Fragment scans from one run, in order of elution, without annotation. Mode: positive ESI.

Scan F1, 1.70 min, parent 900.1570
114.0558|2.8 116.0710|30.2 117.0761|3.5 136.0752|20.1 137.0820|5.4 147.0427|3.3 234.1276|2.0 262.1042|5.4 279.1343|100.0 280.1362|15.1

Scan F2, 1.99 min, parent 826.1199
146.0601|2.6 188.0706|30.6 189.0739|4.3 205.0967|15.7 622.0291|100.0 623.0312|13.0

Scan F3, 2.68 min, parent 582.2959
84.0820|8.8 86.0571|8.2 86.0976|17.0 120.0793|20.4 127.0857|22.3 129.0996|18.0 136.0786|8.2 141.1022|8.7 155.0813|29.9 169.1347|9.3 183.1462|8.9 201.1239|16.6 215.1392|100.0 216.1443|11.4 229.1562|20.9 230.1146|10.4 244.1254|8.0 272.1606|43.7 372.1556|11.6 499.1791|9.7 511.1825|12.0 529.1877|13.6

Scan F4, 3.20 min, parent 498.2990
84.0427|15.5 86.0968|26.0 101.0698|25.4 116.0716|92.2 120.0819|52.6 140.0745|29.3 167.1196|15.7 169.1303|17.3 171.1477|82.7 172.1584|22.9 195.1138|32.6 199.1439|100.0 217.1370|27.6 227.1060|17.7 228.1035|16.3 245.1252|60.0 298.2156|24.5 342.1798|64.6 379.1658|15.5 427.2760|29.9 441.2466|33.0 455.2641|51.1

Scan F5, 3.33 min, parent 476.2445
126.0550|9.9 146.0227|9.9 173.0098|10.8 178.8922|9.7 182.1093|10.6 188.0724|11.7 190.0576|11.3 198.1162|9.2 207.0392|9.0 210.1397|13.1 214.0526|11.3 215.1475|12.6 225.9879|10.4 231.0535|11.9 268.8269|9.0 355.0569|9.9 382.7009|9.9 389.1638|9.9 404.7232|11.3 458.2404|13.7 463.2389|12.4 476.2445|100.0

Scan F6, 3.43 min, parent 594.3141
84.0441|7.8 86.0987|19.6 120.0776|10.3 148.0615|7.8 193.1426|7.6 234.1330|10.5 245.1133|100.0 246.1141|18.6 297.1823|7.2 314.1836|12.4 315.1606|7.8 325.1881|7.7 332.1300|7.0 342.1843|21.0 343.1858|8.1 427.2624|14.7 455.2681|24.4 456.2714|8.5 457.1674|6.9 583.3203|28.8 583.3602|8.7 594.3083|7.7

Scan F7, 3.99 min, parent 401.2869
80.9480|5.3 86.0631|4.9 115.9587|14.3 133.0581|6.0 139.0736|6.9 163.0831|5.7 173.0582|4.7 249.1461|4.6 253.0466|4.3 258.0999|4.3 259.9850|7.1 265.9556|5.4 272.8429|6.0 283.1169|5.4 288.1513|7.4 296.8516|7.1 298.0737|6.3 322.0381|8.3 331.2024|5.0 332.8601|8.4 351.1599|4.0 401.2878|100.0

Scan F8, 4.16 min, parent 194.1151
81.0690|8.6 83.9293|7.4 105.0743|10.1 107.0485|49.5 107.0818|6.5 110.0674|7.4 117.9283|9.5 135.0453|100.0 136.0473|7.4 148.0508|8.6 169.1319|9.9 178.9117|3.9 192.1020|5.2

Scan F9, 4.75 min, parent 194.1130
82.9309|5.7 84.9640|3.7 105.0438|6.8 107.0481|56.9 118.0704|8.5 120.0762|6.1 133.0641|8.1 135.0438|100.0 136.0455|11.6 175.1235|7.4

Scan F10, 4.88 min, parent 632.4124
245.1533|5.4 319.2438|3.2 337.2542|3.7 355.2629|100.0 356.2675|30.1 357.2706|4.3 373.2735|22.5 374.2768|7.3 401.2522|2.2 419.2631|3.4 419.7666|3.3 429.2328|3.8 431.2790|13.9 432.2820|3.3 437.2755|2.0 447.2417|19.3 448.2481|4.0 465.2525|30.6 466.2541|6.7 483.2617|9.2 484.2730|2.7

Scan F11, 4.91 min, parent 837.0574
355.2622|3.4 373.2741|4.4 426.3218|2.4 431.2769|100.0 432.2803|20.8 433.2830|2.3 449.2880|6.4

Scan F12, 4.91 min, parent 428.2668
147.1168|2.6 159.1151|3.3 161.1331|2.2 199.1454|2.8 213.1630|4.9 227.1800|2.1 245.1530|6.0 319.2417|3.3 337.2519|4.1 338.2595|3.0 355.2619|100.0 356.2665|27.5 357.2639|2.5 373.2726|7.5 393.2141|2.4 412.2277|2.8

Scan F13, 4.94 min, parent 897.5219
80.9491|9.8 129.0645|3.0 231.1358|2.8 288.1478|2.6 413.1715|2.7 430.7302|2.9 431.2831|7.7 433.2903|3.2 447.2580|3.5 453.2513|8.1 454.2647|4.5 489.2375|100.0 490.2393|41.1 491.2328|30.1 492.1253|2.6 492.2364|13.8 510.8448|2.7 651.3812|3.5 708.3776|3.1 862.5328|4.1 890.4543|2.8 897.5308|5.0

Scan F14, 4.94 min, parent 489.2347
80.9487|43.3 82.9454|19.9 105.0682|9.8 109.1028|9.8 116.0722|10.7 140.0701|10.7 161.0358|14.9 189.1646|9.6 201.1633|16.9 311.8135|10.7 355.2552|10.9 429.2360|13.2 431.2784|66.7 432.2796|23.6 433.2375|20.5 435.2406|20.5 447.2398|67.8 447.7377|12.8 453.2545|100.0 456.2425|11.9 465.2489|57.1 483.2630|9.4

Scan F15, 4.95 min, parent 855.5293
337.2674|8.3 340.1552|6.6 356.2677|7.3 431.2724|6.5 447.2501|22.9 448.2477|12.2 449.2400|10.7 456.2458|5.5 465.2495|38.8 466.2508|11.3 467.2553|6.8 469.2516|6.5 478.2681|6.9 483.2576|11.8 493.7206|5.7 569.3315|5.5 609.2067|5.7 637.8678|6.9 639.3210|6.1 657.3124|6.1 695.7197|6.0 855.5281|100.0

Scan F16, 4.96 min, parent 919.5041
218.0413|18.2 277.1599|13.1 355.2635|15.0 356.2699|20.9 373.2752|18.5 453.2551|23.3 454.2684|28.1 485.2315|12.3 506.2865|14.2 511.2166|100.0 512.2239|35.1 513.2116|35.7 527.2325|14.2 599.3214|16.1 644.9001|12.9 720.3647|12.6 821.4742|15.6 875.7909|14.2 877.5026|51.5 878.5306|24.7 883.5309|47.7 884.5157|19.0

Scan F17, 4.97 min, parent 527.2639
101.0741|6.4 122.0572|7.2 183.0880|6.3 203.1450|8.7 230.1375|6.3 230.9070|5.5 247.8782|6.0 316.1588|7.2 338.2441|6.3 411.2337|6.6 429.2299|10.2 431.2809|100.0 432.2800|24.8 433.2876|6.4 447.2456|36.1 448.2348|5.7 449.2864|11.0 456.2407|6.9 461.1168|5.5 465.2521|16.9 466.2517|20.3 467.2314|7.6

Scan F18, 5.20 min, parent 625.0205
331.9535|2.5 393.9713|3.6 413.9781|2.5 415.9714|2.5 455.9866|3.6 475.9911|3.6 477.9864|5.2 540.0064|16.2 541.0083|2.6 558.0151|6.6 622.0291|100.0 623.0314|16.9

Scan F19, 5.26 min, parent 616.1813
118.9704|18.5 186.9144|15.8 204.9049|16.9 229.9531|17.3 254.9879|15.8 310.9412|23.1 330.6910|20.4 331.9561|17.3 351.9715|16.1 362.9219|15.4 371.9669|16.1 413.9797|16.9 455.9908|28.9 477.9841|41.9 496.8524|17.7 496.9740|17.3 513.3068|15.4 540.0112|100.0 557.1614|33.1 558.0163|30.4 560.1245|18.5 616.1791|44.2

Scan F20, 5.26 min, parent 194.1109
79.0576|9.0 93.0731|9.0 98.0604|11.0 105.0725|18.1 107.0503|71.1 112.0598|8.4 127.0055|8.6 135.0434|100.0 135.1041|6.9 136.0478|11.9 136.9300|6.2 159.0090|4.2 167.0856|11.0

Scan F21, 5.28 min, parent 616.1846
125.9910|48.0 132.9882|32.3 185.0596|52.0 204.9482|31.5 212.1488|31.5 218.9235|28.3 224.0153|40.9 313.9512|49.6 331.9599|74.8 346.9079|47.2 369.1862|37.8 370.8549|33.1 415.9747|35.4 433.9875|27.6 477.9914|26.8 520.7513|37.0 530.9832|29.1 540.0148|77.1 547.4128|29.1 557.1808|41.7 558.0135|100.0 559.1761|29.9

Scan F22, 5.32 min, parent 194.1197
79.0535|17.3 84.0827|9.0 107.0491|63.4 115.9602|7.0 133.0655|6.5 135.0440|100.0 136.0465|5.8 136.9314|5.3 138.0267|6.8 162.0760|4.8 188.9236|7.8 194.1169|16.8

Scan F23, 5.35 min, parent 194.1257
77.0373|5.7 85.9448|4.9 102.9729|7.0 107.0488|100.0 107.9764|4.4 108.0491|5.2 135.0437|99.7 135.0881|7.5 136.0485|4.7 154.0719|9.8 157.0661|9.9 162.0817|4.6 179.0790|4.6 192.1666|4.6 194.1229|12.1

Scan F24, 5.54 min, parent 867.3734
84.0453|2.3 128.9559|3.2 238.1522|3.8 268.9762|2.2 354.2052|2.8 410.2613|2.6 410.4915|2.2 432.7875|2.2 437.1996|5.3 438.2044|7.5 453.1704|100.0 454.1702|32.7 455.1711|14.6 466.2297|2.1 486.9829|2.1 582.9545|2.7 583.1578|2.2 600.1186|2.9 624.9059|2.1 665.6562|2.2 719.0273|3.0 761.4221|3.1

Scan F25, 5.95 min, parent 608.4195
247.1701|3.0 261.1860|2.4 275.1984|3.9 339.2690|3.9 357.2785|100.0 358.2813|27.0 394.2661|2.4 403.2644|5.1 412.2777|5.7 421.2764|2.8 422.2859|2.9 431.2523|14.6 432.2480|4.8 433.2564|2.5 449.2577|17.6 450.2584|5.5 453.2516|2.0 467.2678|13.9 468.2729|4.3 599.4178|2.4

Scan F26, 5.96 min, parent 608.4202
109.1017|2.2 235.1707|2.7 243.2111|2.4 339.2689|8.5 357.2793|100.0 358.2832|36.0 359.2914|2.8 394.2620|5.6 394.7660|4.6 412.2684|2.8 412.7783|4.1 413.2760|2.3 415.2789|2.9 421.2790|3.1 431.2507|11.2 432.2531|2.6 449.2566|24.4 450.2587|11.0 467.2645|13.5 590.4097|2.5 599.4143|3.1 599.9252|3.1

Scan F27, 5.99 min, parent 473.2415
80.9481|100.0 82.9461|52.1 91.0545|8.6 140.0687|10.2 197.0093|7.9 307.1077|8.4 313.1160|9.5 354.1492|8.8 400.1909|8.4 415.2831|48.1 419.2372|10.9 430.9395|13.4 431.2433|49.0 432.2534|19.7 433.2450|14.3 437.2625|97.8 438.2755|44.4 447.2257|10.9 449.2535|27.2 450.2491|9.8 455.5263|10.2 467.2584|21.3

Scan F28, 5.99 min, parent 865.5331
80.9475|8.2 121.1003|3.0 204.0871|3.0 226.9449|4.1 265.1257|3.3 415.2747|5.8 437.2670|33.5 438.2678|15.3 468.2805|3.6 471.2191|3.9 473.1961|6.7 473.2393|100.0 474.2055|6.1 474.2425|27.4 475.2379|31.9 475.7044|3.2 476.2432|11.2 613.2441|3.0 643.7920|3.3 761.7450|3.3 825.5241|5.4 843.0266|3.9

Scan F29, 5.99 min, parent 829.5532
104.1088|3.3 132.9909|2.4 184.0697|10.2 185.0810|4.6 344.3258|2.2 415.2820|6.7 435.2508|6.9 437.1948|11.1 437.2638|100.0 437.4877|2.5 438.2077|9.8 438.2635|23.1 439.1924|2.5 439.2689|10.7 440.2360|2.6 529.7693|2.7 539.2408|2.9 595.8240|2.4 636.3837|3.4 649.2336|2.4 825.5287|4.2 829.5510|3.1

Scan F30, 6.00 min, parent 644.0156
158.9673|13.6 230.1112|14.7 230.8448|10.4 237.1486|15.5 334.9661|11.2 335.1480|9.5 437.2612|100.0 438.2653|28.9 468.2803|9.8 473.2402|10.6 479.2841|15.3 495.2233|13.4 505.2452|24.5 516.1862|9.8 563.0397|13.4 575.2624|9.5 577.1935|10.9 602.0244|15.5 605.2037|10.1 611.1969|12.8 622.0186|9.8 644.0087|32.2

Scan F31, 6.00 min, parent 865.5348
80.9500|10.2 132.9657|4.5 140.0664|4.0 216.0909|3.6 226.9557|4.6 294.9474|3.6 437.2137|3.0 437.2642|31.6 438.2551|4.4 439.2650|4.4 462.8788|3.6 468.2682|5.0 473.2427|100.0 474.2441|23.4 475.2354|23.6 476.2400|5.5 567.4697|3.5 573.2661|3.0 587.1978|3.6 589.2845|4.0 640.1561|3.6 823.5188|3.1

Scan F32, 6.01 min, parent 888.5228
109.0314|10.9 216.0975|9.5 273.1193|14.1 415.2953|11.3 437.2664|63.4 438.2650|11.6 466.3175|13.2 491.1967|11.1 493.2100|14.8 495.2284|100.0 496.2322|21.1 497.2084|18.3 499.2878|11.1 500.2672|26.6 515.2026|11.8 547.2430|20.6 736.9732|9.5 751.2088|10.4 824.5546|12.5 845.5143|11.6 846.5193|13.7 852.5438|10.0

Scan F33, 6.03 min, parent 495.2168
84.0458|6.5 86.0985|7.6 90.9772|9.6 107.9664|5.3 141.0658|7.0 158.9649|8.2 175.0233|6.8 178.9992|7.8 225.2388|9.4 232.9874|10.2 254.9015|8.2 296.1633|5.9 304.8459|8.0 358.2847|6.3 413.2455|9.0 415.2499|4.9 433.2485|4.5 437.2649|100.0 438.2826|22.9 449.2552|6.8 450.2496|7.2 467.2583|7.0

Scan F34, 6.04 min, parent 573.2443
158.9636|6.9 284.9113|6.7 337.1993|7.9 366.8765|9.4 367.8195|7.5 395.2247|9.6 437.2619|100.0 438.1988|7.7 438.2644|15.3 449.2560|9.2 450.0974|6.7 450.7254|8.4 455.2696|9.2 488.1024|7.5 494.1304|8.6 502.1237|6.7 505.1236|9.8 505.2561|16.1 512.1880|8.8 531.1956|8.6 537.1573|12.5 537.2081|9.8

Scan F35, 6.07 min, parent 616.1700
82.9452|24.8 125.9910|46.0 128.9598|44.1 254.9002|31.7 285.9554|26.1 290.0038|26.1 308.9220|26.7 346.9102|32.3 386.9824|25.5 393.9727|39.7 476.0120|28.6 476.9945|27.3 507.2295|24.8 540.0222|44.7 551.1429|29.8 557.1573|100.0 557.9984|40.4 558.1626|25.5 558.2322|36.6 572.1558|26.1 573.1751|25.5 616.1776|39.1

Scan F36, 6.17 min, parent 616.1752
128.9566|25.6 232.9091|42.6 258.8788|30.7 329.9539|22.7 331.9208|22.7 380.9435|23.9 409.9566|27.8 412.8239|23.3 413.9825|65.9 415.9637|39.2 418.9966|30.1 451.7842|24.4 452.8255|27.8 455.9956|40.9 478.0169|28.4 502.2105|32.4 511.1144|26.1 540.0099|100.0 557.1643|76.7 558.0334|26.1 594.3094|22.7 616.1756|89.2

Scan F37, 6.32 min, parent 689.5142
87.0455|4.5 128.9549|11.5 135.0031|4.2 135.0839|6.4 195.0760|4.2 198.9558|4.3 216.9288|5.8 280.9140|6.4 306.9169|9.7 311.2913|3.9 316.1987|6.0 346.9034|4.3 362.8861|4.3 372.8928|4.7 374.9013|3.9 378.9084|4.2 435.2650|3.9 437.4750|4.3 443.8154|4.8 501.1227|4.2 532.1522|4.8 689.5135|100.0

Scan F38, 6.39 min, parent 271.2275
81.0693|81.0 97.0640|77.6 124.0869|96.6 133.0613|58.6 140.0716|72.4 149.0601|70.7 185.2041|86.2 186.2195|74.1 229.1541|79.3 237.8848|100.0

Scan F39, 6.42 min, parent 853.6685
86.0974|21.4 146.9792|14.1 158.9626|22.9 184.0731|28.7 184.8866|10.5 242.9353|19.2 268.9385|12.6 328.1849|13.4 368.8885|10.5 378.9114|22.1 438.8812|10.7 515.9476|17.8 576.1249|10.5 581.9294|10.0 637.3809|11.7 664.6232|12.6 670.6254|45.8 671.6159|34.3 747.0610|10.2 794.5974|100.0 795.6038|19.0 853.6811|40.4

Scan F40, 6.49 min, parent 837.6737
126.0042|10.2 146.9800|11.0 158.9604|13.6 184.0722|100.0 185.0889|7.9 186.0775|7.6 209.1104|7.7 226.9527|44.2 294.9450|10.2 296.9789|7.2 362.9301|9.2 378.9077|7.7 421.2236|7.2 426.8494|6.9 437.1934|7.2 567.1372|7.7 654.6210|9.2 655.6300|10.2 778.6037|21.1 779.6136|18.1 780.5972|15.0 781.5716|8.1

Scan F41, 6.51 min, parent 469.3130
80.9480|6.8 128.9562|17.8 149.1341|8.1 174.9532|7.0 184.8910|7.8 191.1811|7.0 200.9497|7.8 212.2317|10.8 224.8744|8.1 257.2425|7.0 278.1268|6.8 311.2925|7.0 317.2103|6.8 322.1465|7.0 325.1989|7.0 343.1097|9.3 357.1935|7.2 397.2552|13.8 398.2495|7.0 432.2770|7.6 435.2702|8.1 469.3146|100.0

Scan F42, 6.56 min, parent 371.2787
95.0879|8.9 100.0878|12.6 102.1264|13.6 105.0674|12.6 107.0843|11.0 120.9860|9.4 128.9511|8.9 146.1081|12.3 149.0958|9.4 151.0449|19.1 163.1517|14.1 165.0884|14.1 184.8897|15.4 213.1679|12.8 242.8412|10.2 268.9893|12.6 273.1830|12.0 275.2006|8.6 293.2227|9.4 339.1413|9.2 347.1959|11.0 371.2793|100.0

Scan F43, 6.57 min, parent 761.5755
80.9490|5.1 90.9739|6.5 128.9558|5.6 158.9661|10.0 167.0379|5.0 174.9574|5.8 184.0724|17.1 216.9273|6.7 226.9508|11.1 302.8129|5.2 336.9248|6.9 352.8938|6.2 352.9249|6.2 354.8874|5.1 356.9079|4.9 378.9199|7.4 424.9429|5.3 661.6416|6.7 666.6469|5.0 674.4977|6.3 690.8080|5.1 761.5715|100.0

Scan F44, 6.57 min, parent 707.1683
91.0569|10.8 132.9685|13.8 184.0771|37.4 226.9561|19.9 229.0775|14.0 230.9607|11.1 294.9468|10.6 300.9007|26.8 308.8603|16.0 310.9266|16.0 337.1472|9.1 339.8289|9.1 366.8758|9.6 368.8897|9.6 500.9966|10.3 508.7879|12.3 514.8951|8.8 536.8736|11.5 571.4414|10.3 573.2374|10.8 705.4752|9.8 707.1649|100.0

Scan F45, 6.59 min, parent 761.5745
90.9773|7.7 107.9647|4.9 132.9901|6.3 140.0699|6.5 158.9626|14.2 184.0706|38.2 185.0762|11.4 200.9513|7.3 226.9465|10.0 227.9545|4.9 301.1740|4.6 352.9025|12.0 353.8049|5.1 357.2820|7.7 368.7967|5.0 377.2469|7.6 394.8954|5.5 416.8976|6.5 478.8734|5.0 484.8097|7.8 560.1697|5.5 761.5757|100.0

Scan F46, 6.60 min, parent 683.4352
158.9643|4.0 196.9404|3.9 218.9165|3.9 223.0734|5.3 225.1665|4.4 226.9490|4.7 301.1493|7.0 320.8578|7.6 342.7482|4.4 345.2250|6.2 356.0881|5.2 359.0201|4.0 374.8179|4.3 410.9959|4.5 424.7625|6.8 453.2723|5.0 483.3184|4.0 552.3055|4.4 569.2156|4.8 577.1790|4.8 680.4209|4.9 683.4319|100.0

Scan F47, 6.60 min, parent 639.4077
90.9758|6.1 158.9647|6.1 184.8900|5.3 201.9563|7.2 226.9439|4.7 252.2650|7.0 302.1525|5.7 310.9201|6.3 311.2922|8.3 321.3303|10.6 322.8866|13.5 387.0840|7.8 396.8647|5.9 416.7667|7.0 443.3220|4.9 478.1814|5.3 559.1639|9.5 597.1475|7.4 602.7715|6.5 615.9686|9.5 637.4798|4.9 639.4124|100.0

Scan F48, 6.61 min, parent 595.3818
158.9610|7.6 184.8877|3.9 190.9218|5.4 193.1270|7.9 198.0275|6.1 200.9519|12.8 252.8769|13.5 253.8827|11.9 283.2597|8.0 296.3299|5.4 298.1483|3.9 320.8640|5.8 343.7722|7.4 385.1805|4.2 391.2251|4.8 412.2368|4.8 417.9038|4.4 424.2415|4.5 482.1633|6.8 587.5735|5.1 592.3672|6.4 595.3836|100.0

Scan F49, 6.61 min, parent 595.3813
127.0377|7.5 128.9542|6.4 130.9557|5.2 158.9667|11.1 161.0116|4.5 184.8883|24.7 202.8969|5.9 213.0520|9.1 215.0870|7.4 222.9052|4.5 225.0648|7.1 245.1293|7.2 252.8740|19.9 253.8783|5.6 254.8726|7.6 254.9836|7.6 311.2881|6.1 315.1836|7.2 378.9093|5.6 469.2487|6.1 501.1543|6.0 595.3798|100.0

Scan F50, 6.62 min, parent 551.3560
128.9512|5.8 131.1055|10.2 141.0437|7.3 199.1016|6.7 200.9517|11.1 264.2676|8.8 295.0051|6.3 307.1085|7.5 346.2395|6.7 346.8902|6.3 350.0548|5.8 353.8510|9.6 371.8019|7.5 391.1789|6.9 397.1336|9.0 437.2706|7.3 438.2651|4.6 470.8868|7.1 506.2282|5.8 547.8563|5.6 548.3750|10.0 551.3527|100.0

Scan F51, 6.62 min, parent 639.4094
184.8847|8.0 200.9559|9.0 236.9282|6.9 244.9763|5.3 265.9069|8.6 310.8344|6.0 310.8845|3.8 330.8546|3.8 344.8083|7.1 367.1982|5.9 367.4040|4.0 420.9800|6.9 437.1614|7.1 437.2551|5.1 483.7563|8.8 531.3304|4.2 561.1383|4.8 582.9011|7.9 591.2681|4.0 605.3715|11.0 639.4044|100.0

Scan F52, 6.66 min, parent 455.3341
95.0883|4.0 125.1134|2.3 147.0031|2.7 181.0868|4.2 184.8895|14.7 190.0840|1.8 202.8958|3.5 243.9608|3.0 317.2009|4.9 319.2279|4.5 351.2325|3.1 372.1628|3.2 382.3253|3.6 396.2475|2.5 397.3212|2.8 406.2214|2.7 413.2333|2.2 433.1586|3.1 455.3322|100.0

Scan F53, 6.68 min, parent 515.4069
82.9456|3.1 83.0608|100.0 84.0645|9.5 128.9534|14.0 167.9743|3.6 182.8916|2.5 184.8889|2.3 213.0487|3.4 225.1111|7.4 252.8791|2.6 256.2537|3.3 262.8705|6.2 294.9006|3.9 315.1919|3.6 332.8686|2.5 442.1164|4.4 448.2531|3.6 455.3398|9.6 485.3410|3.0 513.4164|5.4 513.5003|4.4

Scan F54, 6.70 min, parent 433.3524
90.9776|100.0 145.1198|5.1 153.1334|5.7 158.9614|66.1 174.9722|4.7 184.8890|52.1 185.8914|9.6 196.9399|8.1 215.0658|5.4 226.9536|44.1 245.1489|4.6 246.2295|6.2 252.8712|4.7 267.0928|4.2 316.0844|6.4 323.1431|7.4 334.2014|4.2 345.1826|7.4 430.3352|3.9

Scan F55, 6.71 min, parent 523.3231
109.0998|5.3 117.0690|4.5 118.9716|4.8 127.1479|5.8 140.0376|6.4 140.9584|4.2 158.9643|4.5 184.8905|20.0 216.0975|5.8 245.8402|5.3 252.8714|5.3 283.2647|4.4 328.7994|7.1 455.2184|4.7 455.2575|4.9 455.3342|100.0 456.3292|14.9 457.3386|7.9 478.2252|5.2 483.0645|5.4 521.3045|6.7 521.3517|8.4

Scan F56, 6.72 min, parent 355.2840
77.0040|4.7 82.9428|5.3 99.0269|5.8 99.0613|5.0 101.0436|7.9 107.0851|10.8 117.0369|4.4 133.1030|5.1 161.1373|7.2 173.1333|3.2 184.8905|6.7 195.1333|5.3 208.8545|7.5 227.1805|7.8 245.1152|3.8 257.2233|7.0 273.2272|5.6 293.2282|5.0 310.0396|5.7 353.1560|5.1 355.2816|100.0

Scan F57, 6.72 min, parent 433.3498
90.9773|64.7 158.9639|100.0 174.9677|16.8 176.9797|13.1 179.0004|9.9 182.1179|8.4 184.8895|64.1 197.0082|7.2 213.0036|5.7 213.2591|4.9 216.1200|5.7 226.9518|27.5 227.0745|11.1 229.0107|9.4 247.0124|6.6 252.8811|5.7 255.1340|8.0 263.0859|7.6 430.3256|14.0

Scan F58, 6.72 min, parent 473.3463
101.0672|7.1 103.0112|6.1 132.9848|5.7 134.9930|6.2 155.9678|4.7 191.0255|4.8 200.8592|7.0 200.9519|34.7 213.0531|7.4 216.0283|7.4 237.1193|5.4 268.9727|4.5 415.2917|7.8 470.4680|4.4 471.2903|5.8 473.3454|100.0

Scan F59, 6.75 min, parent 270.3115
84.0895|9.0 100.1097|6.3 102.1290|8.0 121.0504|9.3 124.0137|5.3 170.0955|5.3 186.0899|6.8 186.2217|41.7 188.2299|7.2 229.1504|5.1 254.2504|4.8 270.3142|100.0

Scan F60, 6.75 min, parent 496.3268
83.0626|9.5 90.9773|42.1 91.9814|9.1 105.0680|6.4 147.0053|8.7 155.0829|7.2 158.9640|100.0 159.9673|6.6 200.9510|6.6 212.2378|7.2 226.9529|38.8 242.8486|7.0 244.8480|11.3 292.9344|7.4 294.8566|6.8 358.0164|10.7 362.9231|7.6 368.2738|6.8 451.2396|6.8 493.2175|8.1 494.3047|7.4 496.3278|53.1

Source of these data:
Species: Parabacteroides goldsteinii
Acquired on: maXis
Study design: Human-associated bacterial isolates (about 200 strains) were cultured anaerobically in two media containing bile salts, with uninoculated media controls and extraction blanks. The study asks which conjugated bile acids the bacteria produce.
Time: 72 h anaerobic incubation
Medium: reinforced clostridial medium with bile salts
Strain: Parabacteroides goldsteinii CC87F
Method: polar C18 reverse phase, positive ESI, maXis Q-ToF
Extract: methanol
Material: bacterial culture
Dataset: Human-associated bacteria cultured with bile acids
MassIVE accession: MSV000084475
